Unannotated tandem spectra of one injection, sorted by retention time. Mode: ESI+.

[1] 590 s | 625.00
strong (>30%): 172.170 254.248 279.094 371.163 382.246 385.256 411.094 522.309 544.323 566.333
medium (5-30%): 201.048 412.095 515.263 522.264 544.823 566.837 588.347 610.361

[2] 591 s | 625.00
strong (>30%): 172.170 254.249 371.163 385.256 411.094
medium (5-30%): 201.047 279.093 365.146 382.247 412.095 469.353 515.263 522.268 544.321 566.334 566.837 588.347 610.358

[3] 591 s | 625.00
strong (>30%): 172.170 254.248 385.257 411.094
medium (5-30%): 173.174 201.047 279.095 365.146 371.163 382.248 412.095 469.353 475.305 522.269 544.322 566.336 588.348 610.362

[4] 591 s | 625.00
strong (>30%): 172.170 254.248 371.163
medium (5-30%): 84.960 201.048 279.094 319.223 365.146 385.256 411.095 415.304 469.353 475.304 515.266 522.270 566.334 588.351 610.364

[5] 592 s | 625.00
strong (>30%): 172.170 201.047 254.248 371.163 469.352
medium (5-30%): 84.960 279.094 319.224 365.147 385.258 411.094 415.302 429.283 453.293 475.305 503.354 515.263 610.364

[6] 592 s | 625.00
strong (>30%): 172.170 201.047 279.094 371.163 429.283 469.353 475.306
medium (5-30%): 84.960 254.248 319.223 355.246 365.147 411.094 415.304 453.294 503.355 515.265 566.296

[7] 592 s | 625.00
strong (>30%): 172.170 201.047 279.094 355.246 365.145 371.163 429.283 453.292 475.305 501.306 503.355 566.294
medium (5-30%): 84.960 319.226 415.302 431.280 497.319 519.331

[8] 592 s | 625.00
strong (>30%): 201.047 279.094 355.245 371.163 429.283 475.305
medium (5-30%): 84.960 319.225 365.146 415.304 430.286 431.279 453.292 497.317 501.305 503.354 519.333 566.294

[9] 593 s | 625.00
strong (>30%): 355.246 371.163 429.283 475.306
medium (5-30%): 84.960 201.047 279.094 319.224 365.146 409.265 430.285 431.281 453.294 459.326 497.318 503.354 519.332 566.295

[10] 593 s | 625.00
strong (>30%): 371.163 429.283 475.305
medium (5-30%): 84.960 201.047 279.094 319.224 355.246 365.146 409.266 430.287 431.280 453.293 459.328 497.319 503.354 519.330 566.295

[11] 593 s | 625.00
strong (>30%): 201.047 279.094 371.163 429.283 475.304 503.355
medium (5-30%): 84.960 319.224 355.247 365.146 409.267 430.287 431.281 453.292 459.326 497.319 519.331 603.406

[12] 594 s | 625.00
strong (>30%): 201.047 279.094 371.163 429.283 431.279 453.292 475.305 497.319 503.354 519.332
medium (5-30%): 84.960 117.092 319.224 327.250 365.146 409.265 473.304 603.405

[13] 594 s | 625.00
strong (>30%): 117.091 201.047 279.095 319.224 327.251 371.164 399.272 409.267 429.283 431.280 453.293 473.306 475.306 497.320 503.355 519.331 541.344 603.407

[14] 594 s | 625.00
strong (>30%): 117.092 201.047 279.094 327.251 371.164 399.273 409.267 429.284 431.279 453.291 473.308 475.308 497.318 503.354 519.332 541.345 563.363 603.407

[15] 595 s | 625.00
strong (>30%): 201.047 279.094 327.251 339.160 371.163 399.272 409.266 473.308 475.306 497.316 503.356 519.332 603.407
medium (5-30%): 319.224 367.199 431.279 453.292 563.363

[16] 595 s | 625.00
strong (>30%): 327.251 339.159 399.273 473.309 519.332
medium (5-30%): 117.091 201.047 228.232 279.095 367.198 371.164 409.267 431.281 475.307 497.319 503.354 563.362 603.407

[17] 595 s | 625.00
strong (>30%): 327.251 339.158 399.272 473.309
medium (5-30%): 117.091 201.047 228.233 279.094 324.327 333.142 371.163 409.267 475.306 497.317 503.355 519.332 563.360 603.406

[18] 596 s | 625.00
strong (>30%): 228.233 324.327 327.251 333.142 339.159 399.272 473.309
medium (5-30%): 117.091 201.047 279.095 371.164 409.267 475.307 497.320 503.356 519.332 563.363 603.407

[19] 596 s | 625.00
strong (>30%): 324.327 327.251 333.141 339.159 473.309
medium (5-30%): 117.092 175.134 201.047 228.233 279.094 371.164 399.273 409.268 475.307 497.320 519.333 563.363 603.407

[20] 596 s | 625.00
strong (>30%): 324.327 327.251 333.142 339.159
medium (5-30%): 117.091 142.939 175.133 201.047 228.232 279.094 371.164 399.273 409.267 443.298 473.309 519.331 563.361 603.407

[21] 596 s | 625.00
strong (>30%): 324.327 333.141 339.158 443.298
medium (5-30%): 117.091 142.939 175.133 201.047 279.094 327.250 340.162 371.163 409.267 473.309 517.336 519.331 563.363 603.407

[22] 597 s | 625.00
strong (>30%): 324.328 333.142 339.159 443.299
medium (5-30%): 105.071 117.092 142.939 175.134 201.047 279.094 327.251 340.162 371.164 371.277 409.266 517.336 563.361 603.408

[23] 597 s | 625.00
strong (>30%): 333.141 339.158 371.164 371.276 443.298 517.335 603.408
medium (5-30%): 105.070 117.091 142.939 175.133 201.047 279.094 324.327 327.251 409.266 519.333 563.365

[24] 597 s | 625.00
strong (>30%): 333.141 339.159 371.164 371.277 443.298 517.337 603.408
medium (5-30%): 105.070 117.091 175.134 201.047 279.094 365.147 375.374 409.267 415.305 444.302 563.364

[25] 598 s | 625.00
strong (>30%): 333.141 339.159 371.163 371.277 443.298 603.409
medium (5-30%): 105.070 117.092 175.134 201.047 279.094 365.146 372.281 375.374 409.267 415.304 487.324 517.337

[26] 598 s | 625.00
strong (>30%): 339.159 371.164 371.277 443.299
medium (5-30%): 117.092 201.047 279.094 324.327 333.142 365.147 372.282 375.374 389.232 409.267 415.303 487.325 517.337 603.409

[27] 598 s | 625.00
strong (>30%): 339.159 371.164 371.277 487.324
medium (5-30%): 105.070 117.091 201.047 279.094 324.327 333.142 365.147 372.281 389.231 409.267 415.303 443.299 561.361 603.407

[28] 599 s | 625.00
strong (>30%): 324.327 371.163 371.277 487.325
medium (5-30%): 105.070 117.091 201.047 279.095 333.142 339.159 365.146 372.281 389.231 409.267 415.303 488.328 561.362 603.408

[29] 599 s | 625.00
strong (>30%): 324.327 339.158 371.164 371.277 487.325
medium (5-30%): 201.047 279.095 325.330 333.142 365.147 372.281 389.231 409.267 415.304 488.328 531.351 561.363 603.409

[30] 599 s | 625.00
strong (>30%): 324.326 339.158 371.163 371.277 415.304 487.324 531.351
medium (5-30%): 105.070 201.047 227.201 325.330 365.147 372.281 389.231 409.268 529.364 561.363 603.408

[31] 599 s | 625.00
strong (>30%): 324.327 365.146 371.163 371.277 415.303 487.324 531.351
medium (5-30%): 105.070 227.201 279.094 325.330 339.158 389.231 409.268 416.307 529.364 532.354 603.408

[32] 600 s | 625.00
strong (>30%): 324.327 371.164 415.304 531.352
medium (5-30%): 105.070 227.201 339.159 365.147 371.277 389.231 409.268 416.307 487.325 526.284 532.355 548.297 570.310 575.377

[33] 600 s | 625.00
strong (>30%): 371.164 415.304 531.351
medium (5-30%): 105.070 227.201 324.326 339.159 365.146 371.276 389.231 416.307 487.323 526.284 532.354 548.296 570.310 575.377 592.322

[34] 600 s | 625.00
strong (>30%): 415.303
medium (5-30%): 105.070 227.201 365.146 371.163 389.231 416.307 459.329 526.283 531.350 532.355 548.296 570.309 575.377 576.380 592.323 614.336 619.402

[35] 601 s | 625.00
strong (>30%): 415.304 575.377
medium (5-30%): 105.070 227.201 365.146 371.163 416.307 433.258 459.330 526.283 531.351 548.297 570.309 570.811 576.381 592.323 614.336 619.403

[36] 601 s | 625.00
strong (>30%): 371.164 415.304 575.378
medium (5-30%): 105.070 227.202 365.147 416.307 433.258 459.330 531.351 548.297 570.309 576.381 592.324 614.335 614.837 619.404 620.406

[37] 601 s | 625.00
strong (>30%): 227.201 371.164 415.304 459.329 575.377 619.404
medium (5-30%): 105.070 365.147 416.307 433.257 443.206 460.333 531.350 570.310 576.381 592.323 614.335 620.407

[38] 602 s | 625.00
strong (>30%): 227.201 371.163 415.304 459.330 575.378 619.404
medium (5-30%): 105.070 365.146 416.307 429.319 433.257 443.206 460.333 483.369 576.381 592.324 614.335 620.407

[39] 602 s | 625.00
strong (>30%): 459.330 619.404
medium (5-30%): 133.087 227.201 341.266 365.146 371.163 415.304 429.318 433.257 443.206 460.333 477.284 483.369 503.356 575.377 576.381 620.407

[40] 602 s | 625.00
strong (>30%): 459.330 619.403
medium (5-30%): 133.087 227.201 341.267 365.146 371.163 415.304 429.318 433.257 443.206 460.333 477.284 483.368 484.372 503.356 575.377 620.407

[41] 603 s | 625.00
strong (>30%): 459.330 619.404
medium (5-30%): 133.087 227.201 341.267 365.147 371.163 415.304 429.318 433.257 443.206 460.333 477.284 483.369 484.372 503.356 504.359 620.406

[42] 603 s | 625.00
strong (>30%): 227.201 371.163 433.257 443.206 459.330 483.369 503.356
medium (5-30%): 133.087 341.267 365.147 415.303 429.319 460.333 477.283 484.372 504.358 619.403 620.408

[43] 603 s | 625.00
strong (>30%): 227.201 371.164 433.257 443.206 459.330 483.369 503.356
medium (5-30%): 133.088 341.267 365.147 415.302 460.333 473.346 477.284 484.372 504.359 547.382 619.403

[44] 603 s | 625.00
strong (>30%): 227.201 371.163 443.205 459.329 503.356
medium (5-30%): 133.088 341.267 365.146 429.318 433.257 434.260 444.208 460.332 473.345 477.283 483.368 504.358 547.381

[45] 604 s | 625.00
strong (>30%): 371.163 443.206 503.356 547.382
medium (5-30%): 131.086 133.088 227.201 341.267 365.146 429.319 433.257 444.209 459.329 473.345 477.283 483.369 504.359 548.384

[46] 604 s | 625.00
strong (>30%): 341.267 371.163 443.206 477.283 503.356 547.382
medium (5-30%): 133.087 227.201 365.147 429.319 433.257 444.209 459.330 473.345 478.287 504.359 548.385 591.407

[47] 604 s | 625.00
strong (>30%): 341.267 371.164 443.206 477.283 503.356 547.382
medium (5-30%): 133.088 227.201 365.147 429.319 433.257 444.209 459.330 473.345 478.287 504.358 548.386 591.408

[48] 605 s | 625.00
strong (>30%): 371.163 443.206 477.283 503.356 547.382 591.408
medium (5-30%): 133.087 227.201 341.267 365.146 429.319 433.257 459.330 478.287 504.357 517.371 548.385 592.411

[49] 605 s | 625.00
strong (>30%): 371.163 443.206 477.283 547.382 591.409
medium (5-30%): 133.087 227.201 341.267 365.146 429.319 433.258 473.345 478.287 503.355 517.371 521.310 548.385 592.411

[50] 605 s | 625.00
strong (>30%): 341.267 371.164 443.206 477.283 547.382 591.408
medium (5-30%): 133.087 227.201 365.146 429.318 473.345 478.287 503.356 517.371 521.310 548.385 561.397 592.412

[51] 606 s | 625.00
strong (>30%): 371.164 443.207 477.285 547.383 591.411
medium (5-30%): 89.060 133.087 341.267 365.147 429.321 473.345 478.289 503.357 521.311 527.264 548.386 561.398 592.414

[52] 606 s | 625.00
strong (>30%): 371.164 443.206 477.283 521.310 547.382 591.408 592.412
medium (5-30%): 133.088 341.266 365.146 429.319 473.345 478.287 503.356 517.371 527.263 548.385 561.396

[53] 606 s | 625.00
strong (>30%): 371.163 443.206 477.283 521.309 547.382 591.408 592.411
medium (5-30%): 133.087 201.047 341.267 365.146 419.277 429.319 473.346 478.287 517.370 527.263 561.396

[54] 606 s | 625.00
strong (>30%): 365.147 371.164 443.207 473.345 477.283 521.309 527.263 547.381 591.408
medium (5-30%): 133.087 341.267 419.278 429.319 517.371 522.313 561.396 592.411 605.423

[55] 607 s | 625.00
strong (>30%): 365.146 371.163 477.283 521.309 527.263 591.409
medium (5-30%): 133.087 201.047 419.277 429.319 443.207 473.344 517.370 522.312 547.380 561.396 565.335 605.422

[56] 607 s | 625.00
strong (>30%): 365.146 371.163 419.278 473.345 477.283 521.309 527.263 565.336 591.407
medium (5-30%): 133.087 372.168 375.251 429.318 463.304 517.370 522.313 561.397 605.424

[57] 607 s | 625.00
strong (>30%): 365.146 371.163 419.277 477.283 521.309 527.263 565.336
medium (5-30%): 133.088 279.095 375.251 429.319 463.303 473.344 517.370 522.313 561.396 591.407 605.422

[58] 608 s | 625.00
strong (>30%): 365.146 371.163 375.251 419.278 477.283 521.309 565.336
medium (5-30%): 133.088 201.047 372.167 429.319 463.304 473.345 517.370 522.312 527.263 561.396 605.423

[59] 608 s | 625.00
strong (>30%): 365.146 371.163 375.252 419.277 521.309 565.335
medium (5-30%): 201.047 279.094 372.166 429.318 463.304 473.344 477.284 517.370 522.313 527.262 561.396 605.423

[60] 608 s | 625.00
strong (>30%): 365.146 371.163 375.251 419.277 463.303 521.309 565.335
medium (5-30%): 201.047 279.095 429.319 473.345 477.284 517.370 527.262 561.396 566.338 605.423 609.361

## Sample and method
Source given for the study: cover crops
Study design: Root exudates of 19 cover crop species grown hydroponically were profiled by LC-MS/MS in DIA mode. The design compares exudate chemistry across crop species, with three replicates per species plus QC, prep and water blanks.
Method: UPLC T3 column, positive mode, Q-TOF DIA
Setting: hydroponic
Material: root exudate
Project: CoverCrop RootExudates LCMS/MS DIA
